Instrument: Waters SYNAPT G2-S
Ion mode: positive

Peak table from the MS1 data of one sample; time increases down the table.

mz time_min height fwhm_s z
118.0656 1.92 3.2e4 15 -
166.0864 1.92 1.5e4 20 -
170.0606 1.92 1.3e4 15 -
143.0730 1.92 6.6e3 15 -
159.0920 1.92 6.2e3 12 -
132.0810 1.92 5.7e3 15 -
142.0655 1.92 5.4e3 23 -
117.0578 1.92 3.5e3 15 -
173.0791 1.92 3.3e3 25 -
115.0547 1.92 2.9e3 15 -
130.0653 1.92 2.7e3 15 -
205.0973 1.92 2.3e3 12 -
261.1308 1.98 5.0e4 17 -
217.1048 1.98 4.1e4 12 -
207.1123 2.04 3.0e3 20 -
225.1099 2.18 4.1e3 17 -
783.2830 2.26 2.7e3 17 -
133.0866 2.32 4.0e3 37 -
215.1256 2.46 7.5e3 17 -
177.1123 2.46 4.5e3 33 -
583.5090 2.52 2.9e3 20 -
149.0237 2.52 2.8e3 12 -
241.1049 3.07 2.4e4 23 -
241.1049 3.46 4.0e4 20 -
239.0891 3.46 5.4e3 15 -
257.0697 3.46 2.6e3 16 -
273.1670 3.54 4.8e3 16 1
130.0657 3.54 2.6e3 20 -
229.1411 3.59 2.8e3 21 -
575.1018 4.06 2.6e3 12 -
574.9013 4.14 3.7e3 12 -
185.1152 4.20 5.6e3 16 -
723.0530 4.20 4.9e3 12 -
549.1813 4.28 3.5e3 12 -
179.0641 4.33 1.4e4 12 -
215.1276 4.39 4.6e3 25 -
233.0762 4.47 1.9e4 15 -
140.0685 4.47 3.5e3 20 -
413.2658 4.47 2.9e3 120 1
113.9643 4.61 7.6e3 323 -
208.9440 4.67 2.7e3 93 -
195.9124 4.80 7.0e3 287 -
137.9880 5.07 7.3e3 279 -
245.8944 5.07 2.4e3 88 -
190.9334 5.21 7.3e3 290 -
218.9283 5.27 2.4e3 234 -
755.6153 5.33 4.9e3 23 -
755.3686 5.41 1.3e4 16 2
755.1170 5.41 9.8e3 16 2
100.9574 5.54 2.5e3 254 -
233.0785 5.60 4.3e3 12 -
115.9647 5.74 2.6e3 251 -
755.1200 5.80 3.0e3 12 -
771.2886 5.88 2.9e3 37 1
782.2793 5.94 2.5e3 37 -
748.2499 6.02 4.1e3 17 -
771.7915 6.16 2.8e3 47 -
782.7873 6.16 2.6e3 38 2
229.1430 6.22 4.5e4 21 -
848.3711 6.22 1.2e4 12 -
846.8212 6.22 5.8e3 21 -
797.1974 6.28 1.6e4 21 -
847.6479 6.28 1.2e4 21 -
821.4129 6.28 1.0e4 21 -
849.0111 6.28 8.0e3 39 -
849.8298 6.28 7.5e3 25 -
683.3742 6.28 6.8e3 38 -
810.2189 6.28 6.0e3 47 -
845.6410 6.28 5.8e3 16 -
849.7435 6.28 5.4e3 54 -
824.6418 6.28 5.3e3 51 -
813.7892 6.28 5.0e3 34 -
831.0948 6.28 4.5e3 30 -
840.1172 6.43 3.1e3 30 -
845.4242 6.51 1.3e4 34 1
849.4341 6.57 3.7e3 56 -
847.9235 6.66 4.2e4 35 -
848.0423 6.66 4.0e4 21 1
823.0103 6.66 3.7e4 25 1
848.0128 6.66 3.3e4 16 -
848.0678 6.66 2.9e4 16 2
848.1059 6.66 2.9e4 39 3
823.0704 6.66 2.9e4 21 -
824.2516 6.66 2.5e4 25 -
799.4096 6.66 2.3e4 13 1
822.9838 6.66 2.2e4 18 -
848.6700 6.66 2.0e4 18 -
847.8307 6.66 2.0e4 30 2
847.7883 6.66 1.6e4 21 2
824.5111 6.66 1.5e4 13 -
848.5957 6.66 1.4e4 21 2
847.5697 6.66 1.4e4 16 -
823.5645 6.66 1.4e4 16 -
777.3978 6.66 1.4e4 21 -
848.2466 6.66 1.3e4 42 3
823.3505 6.66 1.2e4 18 -
824.4244 6.66 1.1e4 26 -
849.1931 6.66 1.0e4 42 3
846.6610 6.66 1.0e4 35 -
846.6977 6.66 1.0e4 30 -
848.1707 6.66 1.0e4 21 3
846.5967 6.66 9.5e3 30 1
756.3881 6.66 9.4e3 35 -
849.3685 6.66 8.8e3 39 -
801.3562 6.66 7.8e3 21 -
849.2781 6.66 7.4e3 21 3
847.4099 6.66 7.3e3 38 2
799.1563 6.66 7.2e3 21 -
798.6140 6.66 7.1e3 34 -
822.0614 6.66 7.0e3 54 -
798.4437 6.66 7.0e3 21 -
849.1653 6.66 6.9e3 21 -
847.3259 6.66 6.6e3 26 -
825.8214 6.66 6.6e3 25 -
846.7687 6.66 6.4e3 30 -
838.1038 6.66 6.3e3 39 -
846.8680 6.66 6.1e3 46 2
832.9305 6.66 5.9e3 39 -
826.3357 6.66 5.7e3 42 -
847.9786 6.72 2.3e4 25 -
822.9448 6.72 9.1e3 38 3
849.3167 6.72 8.8e3 25 -
848.7399 6.72 8.1e3 30 2
848.7147 6.72 7.3e3 25 3
847.4434 6.72 6.9e3 43 -
824.2111 6.72 6.9e3 30 -
847.3556 6.72 6.6e3 26 3
825.0686 6.72 5.6e3 26 -
833.8932 6.72 5.5e3 30 -
823.6444 6.72 5.2e3 51 -
848.6429 6.72 4.8e3 33 -
823.9193 6.72 4.0e3 30 -
844.2816 6.72 3.9e3 51 -
779.7182 6.72 3.7e3 42 -
811.8846 6.78 9.4e3 30 -
844.2248 6.78 7.6e3 21 -
843.8036 6.78 7.4e3 26 -
840.6177 6.78 7.1e3 17 -
844.8254 6.78 6.7e3 30 -
844.3534 6.78 6.5e3 17 -
828.4807 6.78 5.9e3 46 -
848.1576 6.78 5.0e3 21 -
830.6578 6.78 5.0e3 21 -
841.2651 6.78 4.6e3 30 -
838.8433 6.78 4.5e3 42 -
828.6212 6.78 4.0e3 25 3
822.2436 6.78 3.7e3 35 -
849.2858 7.01 2.8e3 38 -
113.9643 7.07 4.1e3 58 -
261.1096 7.15 2.8e4 12 -
848.1245 7.15 3.1e3 17 -
824.3670 7.15 3.1e3 26 -
799.4677 7.15 3.0e3 17 -
213.1459 7.21 3.4e3 21 -
847.9384 7.35 2.9e3 41 -
288.2894 7.41 1.9e5 12 -
462.2672 7.41 1.4e4 21 1
538.2788 7.41 5.0e3 17 -
480.2768 7.41 4.6e3 21 -
535.3253 7.49 5.8e3 13 2
579.3514 7.49 4.6e3 13 2
601.3647 7.49 3.0e3 25 -
271.1881 7.55 4.6e3 12 -
616.1749 7.75 5.4e3 34 1
139.9884 7.84 8.7e3 147 -
491.2984 7.84 5.8e3 16 -
630.3838 7.90 6.4e3 21 2
100.9573 7.90 4.9e3 147 -
674.4103 7.90 2.3e3 34 -
520.3198 7.98 1.7e4 22 -
542.3326 7.98 1.6e4 13 -
564.3450 7.98 1.1e4 22 2
608.3718 7.98 9.5e3 22 2
586.3592 7.98 8.5e3 29 2
506.3002 7.98 5.8e3 45 -
725.9446 7.98 2.8e3 17 -
637.3919 8.04 2.1e4 21 2
476.2940 8.04 1.9e4 26 2
659.4059 8.04 1.6e4 17 2
498.3063 8.04 1.5e4 26 1
681.9199 8.04 6.5e3 17 -
447.2708 8.04 6.1e3 41 -
703.4323 8.04 5.3e3 22 2
461.9422 8.04 5.1e3 26 3
554.6663 8.04 4.3e3 34 -
115.9645 8.04 3.9e3 139 -
656.9287 8.04 3.8e3 26 -
141.9838 8.04 3.4e3 135 -
599.0273 8.04 2.5e3 22 -
571.3535 8.12 3.8e4 12 1
593.3646 8.12 3.3e4 21 2
615.3790 8.12 2.2e4 16 2
510.6379 8.12 1.0e4 42 3
754.4628 8.12 7.0e3 21 2
525.6502 8.12 6.9e3 21 -
612.9013 8.12 6.5e3 21 -
729.9736 8.12 4.4e3 24 -
623.3642 8.12 3.8e3 29 -
632.7139 8.12 2.4e3 29 -
527.3276 8.18 4.3e4 21 2
549.3384 8.18 3.9e4 29 2
688.4262 8.18 2.6e4 21 2
710.4393 8.18 1.6e4 21 2
466.6139 8.18 1.3e4 26 3
732.4528 8.18 1.1e4 29 1
481.2899 8.18 1.1e4 26 3
495.9650 8.18 1.1e4 16 3
559.3380 8.18 1.0e4 43 3
574.0140 8.18 8.1e3 12 3
685.9485 8.18 7.1e3 29 2
588.6895 8.18 7.1e3 21 3
579.3409 8.18 7.0e3 16 -
557.3302 8.18 5.8e3 21 -
603.6964 8.18 4.6e3 38 -
618.0380 8.18 3.4e3 21 3
622.3872 8.24 5.9e4 12 2
644.4008 8.24 4.9e4 21 2
505.3147 8.24 4.0e4 16 -
483.3016 8.24 3.8e4 24 -
666.4137 8.24 3.1e4 16 2
529.9865 8.24 1.8e4 21 3
544.6629 8.24 1.7e4 24 3
619.9097 8.24 1.2e4 17 -
641.9223 8.24 1.2e4 12 -
652.3904 8.24 1.0e4 30 2
663.9356 8.24 9.4e3 24 -
783.9842 8.24 9.2e3 30 -
611.3954 8.24 8.2e3 24 -
535.3147 8.24 7.6e3 12 -
633.4092 8.24 7.6e3 24 -
805.4950 8.24 6.4e3 42 -
655.4145 8.24 5.6e3 42 -
622.7106 8.24 5.5e3 33 3
637.7191 8.24 4.5e3 33 -
630.8777 8.24 4.5e3 24 -
652.0595 8.24 3.0e3 21 -
578.3617 8.32 7.7e4 14 2
600.3741 8.32 5.7e4 21 2
717.4472 8.32 3.5e4 14 2
485.9611 8.32 2.4e4 14 -
739.4603 8.32 2.3e4 26 2
500.6364 8.32 2.2e4 21 3
515.3124 8.32 1.7e4 26 3
578.6843 8.32 1.7e4 33 3
761.4726 8.32 1.3e4 26 -
593.6926 8.32 1.2e4 38 -
567.3661 8.32 9.1e3 22 -
608.0372 8.32 8.8e3 21 3
706.4571 8.32 6.9e3 26 -
728.4643 8.32 4.7e3 26 -
747.4518 8.32 4.3e3 29 2
671.4077 8.32 4.2e3 37 -
259.1699 8.32 4.0e3 51 -
584.0136 8.32 3.5e3 38 -
726.4434 8.32 2.8e3 33 -
274.1753 8.32 2.4e3 42 -
534.3356 8.38 7.2e4 25 -
673.4215 8.38 6.2e4 17 2
695.4341 8.38 4.2e4 21 2
556.8498 8.38 3.8e4 25 -
494.3225 8.38 2.8e4 17 -
534.6583 8.38 2.5e4 30 3
549.6691 8.38 2.2e4 21 3
564.0090 8.38 2.0e4 33 3
471.2862 8.38 2.0e4 25 3
670.9431 8.38 1.9e4 25 -
790.4932 8.38 1.7e4 25 -
681.4113 8.38 1.4e4 17 1
662.4303 8.38 1.2e4 25 1
813.0076 8.38 9.9e3 21 2
627.3839 8.38 9.7e3 38 3
642.0617 8.38 7.6e3 47 3
660.3957 8.38 5.5e3 14 -
656.7329 8.38 5.1e3 33 -
540.3220 8.38 4.8e3 38 -
704.4289 8.38 3.9e3 29 -
252.1635 8.38 2.5e3 33 -
607.3825 8.47 1.0e5 14 2
629.3955 8.47 8.8e4 22 2
651.4080 8.47 7.7e4 17 2
746.4683 8.47 3.7e4 14 2
505.3083 8.47 3.1e4 14 3
519.9839 8.47 2.7e4 22 3
626.9176 8.47 2.4e4 14 -
768.4804 8.47 2.2e4 26 2
598.0323 8.47 1.8e4 17 3
612.7089 8.47 1.2e4 22 3
581.7036 8.47 6.8e3 35 -
638.3835 8.47 5.5e3 26 -
124.9649 8.47 4.2e3 122 -
189.1487 8.47 3.3e3 46 -
568.3386 8.53 9.0e5 14 1
585.3700 8.53 9.5e4 12 2
702.4426 8.53 6.8e4 26 2
724.4552 8.53 4.4e4 21 2
490.6333 8.53 2.7e4 22 -
554.0064 8.53 2.7e4 21 3
568.6815 8.53 2.5e4 30 3
476.2916 8.53 2.2e4 26 -
699.9639 8.53 2.2e4 26 -
583.3576 8.53 2.1e4 14 3
582.8917 8.53 2.0e4 26 -
819.5157 8.53 1.7e4 21 -
550.3282 8.53 1.6e4 26 -
552.3592 8.53 1.3e4 16 -
691.4512 8.53 1.2e4 21 -
841.5283 8.53 1.1e4 22 1
632.0548 8.53 1.0e4 21 3
646.7321 8.53 8.9e3 47 3
711.4355 8.53 8.2e3 17 -
661.7402 8.53 6.3e3 35 -
639.3919 8.53 4.1e3 56 -
594.3545 8.53 3.5e3 26 -
727.4452 8.53 3.2e3 55 -
281.1834 8.53 3.0e3 35 -
560.3374 8.53 2.8e3 35 -
230.1496 8.53 2.4e3 42 -
520.3383 8.61 2.6e6 16 -
658.4162 8.61 9.4e4 16 2
544.3372 8.61 8.3e4 16 -
563.3567 8.61 7.0e4 16 -
541.3438 8.61 6.5e4 12 1
680.4293 8.61 6.4e4 16 2
775.4890 8.61 3.7e4 12 2
655.9383 8.61 2.9e4 12 -
524.6561 8.61 2.6e4 12 3
797.5020 8.61 2.3e4 25 -
539.3310 8.61 2.3e4 21 3
666.4076 8.61 2.0e4 30 -
571.3479 8.61 1.8e4 12 -
602.7035 8.61 1.6e4 30 3
647.4243 8.61 1.4e4 12 -
617.3804 8.61 1.3e4 16 3
773.0109 8.61 1.2e4 12 -
783.4790 8.61 8.1e3 30 1
795.0234 8.61 8.1e3 12 -
664.4233 8.61 6.9e3 21 -
680.7533 8.61 5.2e3 47 3
741.4599 8.61 4.9e3 60 -
145.1228 8.61 4.9e3 72 -
203.1644 8.61 4.1e3 51 -
695.7614 8.61 4.0e3 21 -
829.5097 8.61 3.8e3 30 -
614.3904 8.68 1.1e5 12 -
636.4031 8.68 9.8e4 21 1
731.4634 8.68 5.7e4 21 2
573.3539 8.68 3.0e4 21 3
611.9124 8.68 2.5e4 12 -
588.0291 8.68 2.2e4 26 3
728.9852 8.68 2.0e4 12 2
603.3990 8.68 1.5e4 12 -
651.7373 8.68 1.0e4 21 3
849.0374 8.68 1.0e4 12 2
645.3922 8.68 7.2e3 39 -
666.0766 8.68 7.0e3 39 -
159.1384 8.68 6.5e3 64 -
640.3975 8.68 3.7e3 47 -
657.4029 8.68 3.0e3 42 -
633.3946 8.68 3.0e3 43 -
666.7384 8.68 2.9e3 56 -
592.3775 8.74 9.9e4 12 -
687.4375 8.74 7.6e4 12 2
709.9521 8.74 5.1e4 25 -
544.0032 8.74 3.4e4 21 -
684.9594 8.74 2.4e4 12 -
804.5097 8.74 2.2e4 25 2
695.4239 8.74 1.6e4 16 2
676.4459 8.74 1.5e4 12 -
544.6711 8.74 1.4e4 21 -
581.3840 8.74 1.2e4 18 -
636.7265 8.74 1.2e4 12 -
620.3944 8.74 9.7e3 26 -
601.3658 8.74 6.6e3 34 -
793.5160 8.74 6.6e3 21 -
700.4335 8.74 4.8e3 30 -
579.3485 8.74 4.4e3 21 -
665.4245 8.82 8.9e4 14 2
643.4116 8.82 8.6e4 21 -
548.3521 8.82 6.7e4 14 -
760.4847 8.82 3.9e4 14 2
782.4973 8.82 2.5e4 26 1
592.7016 8.82 2.5e4 18 3
656.0757 8.82 9.1e3 48 3
496.3393 8.88 5.5e6 18 -
519.3245 8.88 2.0e5 18 -
184.0736 8.88 6.4e4 30 -
104.1076 8.88 5.5e4 13 -
621.3984 8.88 5.0e4 18 2
738.4711 8.88 3.8e4 21 -
772.4683 8.88 2.4e4 18 -
833.5309 8.88 1.6e4 13 -
563.3490 8.88 1.4e4 21 -
610.4033 8.88 1.1e4 18 -
705.4647 8.88 1.1e4 21 -
641.3996 8.88 9.5e3 18 3
694.4448 8.97 6.4e4 18 1
716.4581 8.97 3.9e4 18 2
789.5059 8.97 2.5e4 14 1
548.6750 8.97 2.0e4 23 -
597.3728 8.97 1.8e4 26 3
